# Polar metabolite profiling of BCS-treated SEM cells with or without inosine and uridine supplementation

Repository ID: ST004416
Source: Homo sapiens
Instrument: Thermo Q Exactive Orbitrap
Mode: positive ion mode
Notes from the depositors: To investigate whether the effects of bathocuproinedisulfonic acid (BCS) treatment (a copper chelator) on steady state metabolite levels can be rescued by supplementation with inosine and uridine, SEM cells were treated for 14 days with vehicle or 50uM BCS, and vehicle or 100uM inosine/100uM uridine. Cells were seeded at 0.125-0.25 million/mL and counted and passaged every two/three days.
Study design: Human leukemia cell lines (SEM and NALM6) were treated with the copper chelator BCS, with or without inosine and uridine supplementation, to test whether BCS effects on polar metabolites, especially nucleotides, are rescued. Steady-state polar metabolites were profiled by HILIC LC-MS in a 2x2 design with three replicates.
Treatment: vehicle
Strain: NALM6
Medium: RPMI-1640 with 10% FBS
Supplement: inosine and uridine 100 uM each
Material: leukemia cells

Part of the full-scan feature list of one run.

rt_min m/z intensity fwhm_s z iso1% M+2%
12.18 446.094 4.0e5 18 1 16 -
12.18 503.064 1.1e5 24 - - -
12.18 301.066 7.4e4 14 - - -
12.18 262.887 5.2e4 42 - - -
12.20 118.079 4.2e5 139 - - -
12.20 451.050 9.8e4 26 - - -
12.20 473.032 8.6e4 15 - - -
12.20 409.058 7.7e4 17 - - -
12.20 453.087 6.9e4 24 - - -
12.20 377.011 6.6e4 14 - - -
12.22 445.097 1.1e5 20 - - -
12.22 406.145 6.8e4 9 - - -
12.22 234.061 4.8e4 30 - - -
12.24 110.071 1.5e5 146 - - -
12.24 310.310 4.9e4 22 - - -
12.26 339.055 2.4e5 13 - - -
12.28 115.087 2.0e5 24 - - -
12.28 118.090 4.5e4 15 - - -
12.30 243.158 1.6e5 25 - - -
12.30 498.109 5.8e4 31 - - -
12.32 164.091 6.6e4 143 - - -
12.32 151.050 4.6e4 42 - - -
12.32 163.148 4.5e4 29 - - -
12.34 934.001 1.1e5 12 - - -
12.34 386.092 6.3e4 14 - - -
12.36 116.071 7.9e5 29 1 6 -
12.36 933.778 1.2e5 7 - - -
12.36 134.101 6.6e4 23 - - -
12.36 174.113 4.5e4 25 - - -
12.38 988.705 1.5e5 14 - - -
12.38 988.883 1.2e5 27 - - -
12.38 345.044 7.8e4 17 - - -
12.38 598.068 6.8e4 8 - - -
12.38 405.009 5.5e4 14 - - -
12.38 705.794 4.9e4 11 - - -
12.38 588.991 4.9e4 18 - - -
12.40 363.055 3.5e5 15 1 13 -
12.40 385.037 2.2e5 17 - - -
12.40 152.056 1.4e5 36 - - -
12.40 380.082 1.3e5 15 - - -
12.40 562.993 1.3e5 25 - - -
12.40 401.011 1.2e5 15 - - -
12.40 96.044 5.5e4 54 - - -
12.40 106.086 5.4e4 63 - - -
12.40 70.065 5.2e4 25 - - -
12.42 470.114 6.1e4 49 - - -
12.44 586.993 3.2e5 23 1 27 -
12.44 563.977 1.4e5 24 - - -
12.44 368.082 1.2e5 20 - - -
12.44 567.947 8.4e4 20 - - -
12.44 618.323 6.7e4 11 - - -
12.44 545.984 6.2e4 12 - - -
12.44 118.090 4.8e4 27 - - -
12.46 933.722 8.1e4 23 - - -
12.48 545.965 5.1e5 24 1 26 -
12.48 351.055 8.2e4 32 - - -
12.48 200.128 5.7e4 61 - - -
12.48 377.118 4.9e4 11 - - -
12.49 347.072 3.6e5 12 - - -
12.49 525.001 1.9e5 21 1 30 -
12.49 164.085 1.9e5 124 - - -
12.49 75.100 5.0e4 11 - - -
12.51 373.037 7.1e4 24 - - -
12.53 988.823 1.7e5 26 - - -
12.55 988.764 1.8e5 10 - - -
12.55 988.647 1.6e5 24 - - -
12.55 933.611 8.2e4 27 - - -
12.55 988.351 7.3e4 10 - - -
12.55 189.135 6.0e4 29 - - -
12.55 520.105 5.0e4 8 - - -
12.55 933.556 5.0e4 14 - - -
12.59 988.527 1.8e5 27 - - -
12.59 988.941 1.1e5 10 - - -
12.59 137.071 4.8e4 48 - - -
12.61 988.469 1.4e5 27 - - -
12.61 988.587 1.4e5 15 - - -
12.61 988.411 1.1e5 21 - - -
12.61 933.946 5.0e4 7 - - -
12.63 933.834 1.5e5 18 - - -
12.63 828.756 5.8e4 11 - - -
12.65 144.102 2.3e5 27 - - -
12.65 933.667 9.4e4 18 3 111 -
12.65 310.310 4.7e4 38 - - -
12.65 368.315 4.6e4 7 - - -
12.67 710.649 1.3e5 5 - - -
12.69 371.021 7.1e5 18 1 13 -
12.69 161.128 6.1e5 27 1 8 -
12.69 331.029 2.3e5 18 - - -
12.69 386.995 1.3e5 18 - - -
12.69 348.056 5.8e4 18 - - -
12.69 490.971 5.5e4 14 - - -
12.69 227.212 5.1e4 76 - - -
12.69 174.113 4.7e4 29 - - -
12.71 356.082 8.1e4 20 - - -
12.71 237.170 5.1e4 61 - - -
12.73 393.003 1.1e5 19 - - -
12.73 933.779 7.8e4 6 - - -
12.75 247.165 6.1e4 49 - - -
12.75 142.050 4.7e4 88 - - -
12.77 136.076 4.8e4 30 - - -
12.79 118.090 4.9e4 23 - - -
12.81 712.076 8.3e4 12 - - -
12.83 172.982 5.3e4 22 - - -
12.83 175.144 4.8e4 17 - - -
12.89 234.982 9.1e4 13 - - -
12.91 158.118 4.9e4 70 - - -
12.91 365.105 4.7e4 112 - - -
12.91 170.081 4.6e4 37 - - -
12.93 338.071 7.5e4 17 - - -
12.93 144.927 4.6e4 25 - - -
12.95 216.632 7.0e4 25 - - -
12.95 161.165 5.0e4 11 - - -
12.95 114.066 4.9e4 93 - - -
12.95 343.027 4.7e4 14 - - -
12.97 377.011 4.5e4 23 - - -
12.99 232.093 5.8e4 116 - - -
12.99 623.317 4.9e4 10 - - -
13.01 322.295 5.0e4 71 - - -
13.01 244.154 5.0e4 39 - - -
13.03 361.036 6.0e5 19 1 8 -
13.03 339.055 2.0e5 18 - - -
13.03 659.747 9.2e4 29 - - -
13.03 485.990 5.0e4 13 - - -
13.05 828.590 1.5e5 14 - - -
13.05 388.022 1.2e5 20 - - -
13.05 659.592 1.1e5 11 - - -
13.05 706.367 7.7e4 21 - - -
13.05 214.099 5.2e4 37 - - -
13.05 706.224 5.0e4 13 - - -
13.07 347.072 6.5e5 15 1 19 -
13.07 779.426 1.0e5 37 - - -
13.07 369.053 9.9e4 18 - - -
13.07 828.757 8.4e4 11 - - -
13.07 779.882 8.1e4 19 - - -
13.07 382.014 7.9e4 19 - - -
13.07 222.039 7.2e4 14 - - -
13.07 127.061 7.1e4 90 - - -
13.07 87.008 7.0e4 9 - - -
13.07 159.157 5.5e4 72 - - -
13.09 194.045 5.0e5 13 1 9 -
13.09 367.134 3.9e5 15 1 16 -
13.09 212.055 3.7e5 12 - - -
13.09 258.060 3.6e5 12 - - -
13.09 687.109 1.4e5 11 - - -
13.09 339.103 8.5e4 11 - - -
13.09 422.035 7.6e4 15 - - -
13.09 176.034 7.6e4 14 - - -
13.09 988.823 7.6e4 8 - - -
13.09 618.323 5.8e4 50 - - -
13.11 380.129 9.1e5 13 1 12 -
13.11 276.071 7.2e5 14 1 12 -
13.11 286.055 6.4e5 14 1 13 -
13.11 441.134 3.7e5 14 - - -
13.11 425.139 2.8e5 13 1 17 -
13.11 73.902 2.8e5 9 - - -
13.11 681.100 1.9e5 9 1 38 -
13.11 492.182 1.3e5 12 - - -
13.11 353.118 1.0e5 14 - - -
13.11 385.072 9.9e4 14 - - -
13.11 73.901 8.9e4 12 - - -
13.11 785.076 8.7e4 12 - - -
13.11 166.050 8.6e4 14 - - -
13.11 129.018 8.5e4 13 - - -
13.11 383.129 7.8e4 12 - - -
13.11 407.054 6.8e4 14 - - -
13.11 400.053 6.4e4 9 - - -
13.11 779.972 6.1e4 13 - - -
13.11 111.007 5.9e4 11 - - -
13.11 933.834 5.6e4 8 - - -
13.11 138.076 5.5e4 84 - - -
13.11 74.014 5.4e4 7 - - -
13.13 366.040 4.8e5 18 1 12 -
13.13 555.146 4.7e5 14 1 25 -
13.13 234.077 3.2e5 43 - - -
13.13 464.007 2.2e5 18 - - -
13.13 362.029 2.1e5 14 - - -
13.13 240.050 1.5e5 13 - - -
13.13 660.172 1.3e5 11 - - -
13.13 138.019 6.8e4 20 - - -
13.13 426.050 4.7e4 7 - - -
13.13 994.105 4.6e4 27 - - -
13.15 714.557 3.0e5 6 3 69 -
13.15 714.725 3.0e5 33 - - -
13.15 714.809 2.5e5 26 - - -
13.15 779.517 1.6e5 12 - - -
13.15 659.901 1.3e5 12 - - -
13.15 715.059 1.2e5 8 - - -
13.15 250.051 9.3e4 20 - - -
13.15 527.125 5.5e4 8 - - -
13.15 189.196 4.9e4 85 - - -
13.15 259.064 4.5e4 8 - - -
13.17 715.143 6.5e4 10 - - -
13.17 190.035 6.4e4 43 - - -
13.19 712.219 6.0e4 13 - - -
13.19 429.288 5.9e4 43 - - -
13.19 118.065 4.7e4 72 - - -
13.21 714.641 3.4e5 19 - - -
13.21 779.608 1.5e5 31 - - -
13.21 714.976 1.2e5 16 - - -
13.23 659.824 1.5e5 14 - - -
